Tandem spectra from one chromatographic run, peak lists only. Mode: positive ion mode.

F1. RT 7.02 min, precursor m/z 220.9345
strong (>30%): 90.9770
medium (5-30%): 57.0706 174.9848 198.0006
weak (<5%): 56.9656

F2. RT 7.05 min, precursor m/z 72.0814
strong (>30%): 55.0550 72.0813
medium (5-30%): 57.0581 69.8253
weak (<5%): 53.0392 55.0186 56.0502 66.8082

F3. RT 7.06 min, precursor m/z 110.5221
strong (>30%): 87.0044
medium (5-30%): 56.9655 60.0450 72.9376 77.9992 88.0046 88.0235 96.0095 97.0098 99.0141
weak (<5%): 69.0452 79.0182 90.9478 97.0288

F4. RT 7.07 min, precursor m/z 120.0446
strong (>30%): 102.0916
medium (5-30%): 74.0604 103.0544 120.0445

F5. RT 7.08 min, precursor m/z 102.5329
strong (>30%): 56.9655
medium (5-30%): 70.0132 79.0183 88.0236
weak (<5%): 91.0284

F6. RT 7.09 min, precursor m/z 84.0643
strong (>30%): 56.0502

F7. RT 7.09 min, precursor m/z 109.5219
strong (>30%): 87.0045
medium (5-30%): 72.9377 77.9992 96.0096
weak (<5%): 69.0452 86.0067 90.9481 98.0140

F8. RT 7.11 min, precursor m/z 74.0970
strong (>30%): 74.0970
medium (5-30%): 56.0502 57.0342
weak (<5%): 54.9999 57.0706

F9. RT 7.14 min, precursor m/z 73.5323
strong (>30%): 56.0502 57.0343
medium (5-30%): 71.4732

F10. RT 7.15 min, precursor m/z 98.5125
strong (>30%): 56.9655
medium (5-30%): 70.0658
weak (<5%): 56.0502 57.0453 70.9937 70.9970

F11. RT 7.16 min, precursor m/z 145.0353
strong (>30%): 62.9297 121.9663 122.0193 145.0353
medium (5-30%): 84.9601 97.0080 103.9558
weak (<5%): 60.9870 78.9976 104.0088

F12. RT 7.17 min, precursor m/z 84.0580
strong (>30%): 56.0502 84.0560
weak (<5%): 68.9611

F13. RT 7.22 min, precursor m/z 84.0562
strong (>30%): 56.0502 84.0559

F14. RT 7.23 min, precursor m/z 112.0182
strong (>30%): 77.0132 89.0024 98.0077
medium (5-30%): 56.9655 61.0403 68.0081 86.0184 100.0117 101.0118 112.0183
weak (<5%): 50.9958

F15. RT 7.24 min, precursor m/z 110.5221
strong (>30%): 87.0045
medium (5-30%): 56.9655 69.0452 72.9376 77.9993 88.0046 88.0235 90.9481 96.0098 97.0099 99.0142
weak (<5%): 60.0452 69.9275 79.0184

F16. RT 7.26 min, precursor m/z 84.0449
strong (>30%): 84.0448
medium (5-30%): 56.0502

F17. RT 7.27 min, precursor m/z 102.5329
strong (>30%): 56.9655 79.0184
medium (5-30%): 70.0131 88.0235

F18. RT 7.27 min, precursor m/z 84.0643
strong (>30%): 56.0502

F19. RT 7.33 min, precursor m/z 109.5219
strong (>30%): 87.0045
medium (5-30%): 77.9992 96.0097
weak (<5%): 69.0452 72.9376 86.0067 90.9479 98.0138

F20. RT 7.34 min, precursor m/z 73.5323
strong (>30%): 56.0502 70.2119
medium (5-30%): 51.9719 52.1304 57.0342

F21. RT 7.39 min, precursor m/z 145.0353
strong (>30%): 62.9297 121.9663 122.0193
medium (5-30%): 103.9558 145.0349
weak (<5%): 78.9975 84.9602 97.0078 120.0235 140.0300

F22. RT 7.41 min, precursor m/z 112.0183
strong (>30%): 89.0024 98.0075
medium (5-30%): 56.9656 61.0405 68.0080 77.0133 84.0812 86.0189 112.0182
weak (<5%): 56.0504 88.0048 100.0115

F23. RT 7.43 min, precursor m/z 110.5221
strong (>30%): 87.0045
medium (5-30%): 56.9655 72.9376 77.9992 88.0047 88.0235 90.9481 96.0097 97.0098 99.0138
weak (<5%): 60.0450 69.0453 79.0183 97.0288

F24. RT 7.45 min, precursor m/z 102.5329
strong (>30%): 56.9655 79.0184
medium (5-30%): 70.0133 88.0235

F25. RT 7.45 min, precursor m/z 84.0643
strong (>30%): 56.0502

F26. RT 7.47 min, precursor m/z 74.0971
strong (>30%): 74.0970
medium (5-30%): 56.0502 57.0342
weak (<5%): 57.0705

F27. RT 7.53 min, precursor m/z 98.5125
strong (>30%): 56.9655
medium (5-30%): 57.0454
weak (<5%): 56.0502 70.0657

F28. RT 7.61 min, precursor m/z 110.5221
strong (>30%): 87.0044 88.0046
medium (5-30%): 69.0453 72.9376 77.9991 88.0234 96.0097 97.0098 99.0137
weak (<5%): 56.9655 60.0451 79.0184 90.9481 93.0451

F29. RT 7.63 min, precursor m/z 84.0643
strong (>30%): 56.0502

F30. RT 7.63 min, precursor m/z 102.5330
strong (>30%): 56.9655 79.0184
medium (5-30%): 88.0236
weak (<5%): 70.0131

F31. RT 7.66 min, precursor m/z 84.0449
strong (>30%): 84.0449
medium (5-30%): 56.0502

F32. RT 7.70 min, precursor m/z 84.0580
strong (>30%): 56.0502 84.0560
weak (<5%): 51.9122 73.0570

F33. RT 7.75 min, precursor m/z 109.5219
strong (>30%): 87.0044
medium (5-30%): 69.0453 72.9377 77.9992 96.0097 98.0139
weak (<5%): 86.0067 90.9481

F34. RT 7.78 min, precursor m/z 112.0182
strong (>30%): 89.0023 98.0076 112.0181
medium (5-30%): 88.0046 97.0098
weak (<5%): 56.9655 68.0078 70.0658 77.0135 84.0811 95.0241 100.0118 101.0122 107.0129

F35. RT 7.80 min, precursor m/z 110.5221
strong (>30%): 87.0044 88.0046
medium (5-30%): 69.0453 72.9376 77.9993 90.9481 96.0097 97.0098 99.0137
weak (<5%): 56.9655 68.9941 79.0182 83.0608

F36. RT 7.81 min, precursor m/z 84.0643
strong (>30%): 56.0502

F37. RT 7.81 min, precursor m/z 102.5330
strong (>30%): 56.9655 79.0184
medium (5-30%): 70.0131 88.0235

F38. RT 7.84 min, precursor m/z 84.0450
strong (>30%): 84.0449
medium (5-30%): 56.0503

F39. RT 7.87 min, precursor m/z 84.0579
strong (>30%): 56.0502 84.0560
weak (<5%): 81.0199

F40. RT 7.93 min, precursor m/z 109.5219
strong (>30%): 87.0045
medium (5-30%): 69.0453 77.9992 96.0096 98.0138
weak (<5%): 67.0549 68.0502 72.9375 74.9983 86.0068 90.9482 93.0452

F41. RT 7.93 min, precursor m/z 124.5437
strong (>30%): 83.0609
medium (5-30%): 84.0449 84.0561 107.0606

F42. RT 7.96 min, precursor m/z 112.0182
strong (>30%): 89.0023 98.0076
medium (5-30%): 77.0132 112.0181
weak (<5%): 56.9655 69.0451 79.9974 88.0046 94.0652 100.0115 101.0114

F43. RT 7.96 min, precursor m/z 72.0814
strong (>30%): 55.0550 72.0813
medium (5-30%): 57.0581
weak (<5%): 55.0186 66.0700 68.2045

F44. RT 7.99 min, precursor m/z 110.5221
strong (>30%): 87.0044 88.0046 97.0098
medium (5-30%): 69.0454 72.9377 77.9992 96.0097 99.0136
weak (<5%): 56.9655 70.0657 83.0609 90.9481 93.0451 106.0152

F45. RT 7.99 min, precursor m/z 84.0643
strong (>30%): 56.0502

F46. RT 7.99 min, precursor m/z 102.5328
strong (>30%): 56.9655 79.0184
medium (5-30%): 70.0131 70.0664 88.0234
weak (<5%): 90.0716

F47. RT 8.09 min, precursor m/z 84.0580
strong (>30%): 56.0502 84.0560
weak (<5%): 67.0550

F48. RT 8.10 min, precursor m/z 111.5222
strong (>30%): 88.0047 89.0024 97.0099
medium (5-30%): 98.0077
weak (<5%): 56.9654 70.0656 100.0142

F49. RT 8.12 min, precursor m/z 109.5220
strong (>30%): 87.0044
medium (5-30%): 69.0453 77.9992 96.0096 98.0139
weak (<5%): 67.0550 72.9377 74.9982 86.0069 90.9482 93.0452

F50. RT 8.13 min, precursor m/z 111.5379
strong (>30%): 88.0046 89.0024 97.0098 98.0076
medium (5-30%): 70.0658 106.0152
weak (<5%): 77.0132 78.9996 100.0111

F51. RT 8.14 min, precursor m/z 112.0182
strong (>30%): 89.0023 98.0076 112.0182
medium (5-30%): 88.0045 100.0117 101.0110 107.0128
weak (<5%): 70.0656 79.9972

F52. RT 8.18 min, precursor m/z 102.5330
strong (>30%): 56.9655 79.0183
medium (5-30%): 70.0131 70.8864 88.0234
weak (<5%): 74.0971 74.9826

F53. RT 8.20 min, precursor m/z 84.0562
strong (>30%): 56.0502 84.0559
weak (<5%): 57.0539

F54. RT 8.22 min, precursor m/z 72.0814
strong (>30%): 55.0550 72.0813
medium (5-30%): 55.0185 57.0580
weak (<5%): 60.2799 64.9726

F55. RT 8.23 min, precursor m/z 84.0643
strong (>30%): 56.0502

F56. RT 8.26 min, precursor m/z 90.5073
strong (>30%): 72.0813
medium (5-30%): 61.6805
weak (<5%): 69.4432

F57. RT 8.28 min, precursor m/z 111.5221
strong (>30%): 88.0046 89.0023 97.0098
medium (5-30%): 78.9994 98.0076
weak (<5%): 70.0406 98.9613 100.0135 106.0149

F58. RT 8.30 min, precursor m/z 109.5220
strong (>30%): 87.0044
medium (5-30%): 69.0453 77.9992 96.0096 98.0140
weak (<5%): 67.0548 68.0501 72.9377 93.0452

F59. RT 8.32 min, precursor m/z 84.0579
strong (>30%): 56.0502 84.0560
weak (<5%): 71.9189

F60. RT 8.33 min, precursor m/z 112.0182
strong (>30%): 89.0023 98.0075
medium (5-30%): 88.0046 112.0181
weak (<5%): 70.0657 79.9969 97.0098 100.0130 107.0127

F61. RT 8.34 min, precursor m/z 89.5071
strong (>30%): 72.0813
medium (5-30%): 61.0291 70.0660 72.0451

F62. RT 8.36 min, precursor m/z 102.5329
strong (>30%): 56.9655 79.0183
medium (5-30%): 70.0132 88.0236
weak (<5%): 59.0612 60.0453 74.0970

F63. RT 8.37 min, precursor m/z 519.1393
strong (>30%): 73.0473 91.0578 167.0558 299.0609
medium (5-30%): 114.0736 149.0446 266.9982 281.0509 283.0316 344.9771 359.0279 415.0341 435.4171
weak (<5%): 190.0711

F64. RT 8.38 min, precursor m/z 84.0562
strong (>30%): 56.0502 84.0560
weak (<5%): 67.0549

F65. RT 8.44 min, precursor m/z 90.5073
strong (>30%): 72.0814
weak (<5%): 65.0391

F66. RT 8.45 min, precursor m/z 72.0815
strong (>30%): 55.0550 72.0814
medium (5-30%): 57.0580
weak (<5%): 55.0185 56.1115 65.9399 66.3871 67.4157

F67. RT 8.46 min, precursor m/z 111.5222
strong (>30%): 88.0046 89.0024 97.0099 98.0076
medium (5-30%): 70.0657 100.0139
weak (<5%): 57.9356 70.0407 78.9996

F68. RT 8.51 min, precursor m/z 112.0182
strong (>30%): 89.0023 98.0076 112.0181
medium (5-30%): 88.0047 101.0113
weak (<5%): 70.0657 79.9970 97.0099 100.0117

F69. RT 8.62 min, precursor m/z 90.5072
strong (>30%): 72.0813
medium (5-30%): 70.0657

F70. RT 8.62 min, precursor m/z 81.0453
strong (>30%): 54.0346 81.0452
medium (5-30%): 79.0549

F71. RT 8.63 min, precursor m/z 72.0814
strong (>30%): 55.0550 72.0814
medium (5-30%): 57.0579
weak (<5%): 53.0395 54.8227 55.0186

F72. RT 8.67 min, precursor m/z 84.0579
strong (>30%): 56.0502 84.0560
medium (5-30%): 57.0536
weak (<5%): 61.9676

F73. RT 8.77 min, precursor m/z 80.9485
strong (>30%): 54.0346 80.9482
medium (5-30%): 53.0394 58.0810 79.0547

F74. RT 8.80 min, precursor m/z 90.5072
strong (>30%): 72.0813
medium (5-30%): 70.0656
weak (<5%): 53.0139

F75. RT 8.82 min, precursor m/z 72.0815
strong (>30%): 55.0550 72.0813
medium (5-30%): 57.0580
weak (<5%): 53.0392 55.0185 56.0436

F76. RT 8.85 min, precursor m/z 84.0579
strong (>30%): 56.0502 84.0561
medium (5-30%): 57.0536
weak (<5%): 63.9865

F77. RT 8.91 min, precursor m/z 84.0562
strong (>30%): 56.0502 57.0535 84.0561
weak (<5%): 67.0297

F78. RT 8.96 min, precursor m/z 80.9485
strong (>30%): 54.0346
medium (5-30%): 79.0548 80.9482

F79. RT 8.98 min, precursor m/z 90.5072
strong (>30%): 72.0813
medium (5-30%): 72.0447
weak (<5%): 65.0391

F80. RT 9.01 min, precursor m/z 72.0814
strong (>30%): 55.0549 72.0813
medium (5-30%): 57.0579
weak (<5%): 53.0392 55.0186 56.0501

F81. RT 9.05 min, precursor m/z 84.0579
strong (>30%): 56.0502 57.0536 84.0560
weak (<5%): 52.0512 67.0298 69.0581

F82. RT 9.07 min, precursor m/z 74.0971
strong (>30%): 74.0970
medium (5-30%): 56.0502
weak (<5%): 57.0343 57.0705

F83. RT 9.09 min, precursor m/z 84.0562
strong (>30%): 56.0502 57.0535 84.0560
weak (<5%): 54.9967 67.0548

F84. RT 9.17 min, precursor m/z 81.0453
strong (>30%): 54.0346 81.0452
weak (<5%): 53.9981 79.0546

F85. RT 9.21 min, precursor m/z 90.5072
strong (>30%): 72.0813
weak (<5%): 58.0294 63.0522 67.9948 70.0659 73.0531

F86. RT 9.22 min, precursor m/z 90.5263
strong (>30%): 72.0814
medium (5-30%): 72.0449

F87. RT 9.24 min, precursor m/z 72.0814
strong (>30%): 55.0550 72.0813
medium (5-30%): 57.0580
weak (<5%): 53.0393 55.0185 56.0502

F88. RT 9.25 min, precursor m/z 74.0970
strong (>30%): 74.0970
medium (5-30%): 56.0502
weak (<5%): 57.0343 57.0706

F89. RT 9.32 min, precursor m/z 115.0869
strong (>30%): 56.0502 59.0373 73.0765
medium (5-30%): 55.0550 59.0610 70.0656 72.0813 74.0604 80.0581 82.0529 95.0606 97.0764 98.0604 115.0869

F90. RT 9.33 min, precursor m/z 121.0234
strong (>30%): 81.0452
weak (<5%): 80.0502 93.0449 93.0704

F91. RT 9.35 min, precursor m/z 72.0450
strong (>30%): 55.0550 72.0450
medium (5-30%): 54.0345 55.0186 56.0502 57.0580
weak (<5%): 53.0393 70.0657

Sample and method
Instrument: Q Exactive Plus
Setting: city: McLoud
Material: backyard soil
Method: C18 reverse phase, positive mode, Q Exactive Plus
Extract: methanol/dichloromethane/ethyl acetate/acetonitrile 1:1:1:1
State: OK
Dataset: Universtiy of Oklahoma USA soils 2019
Accession: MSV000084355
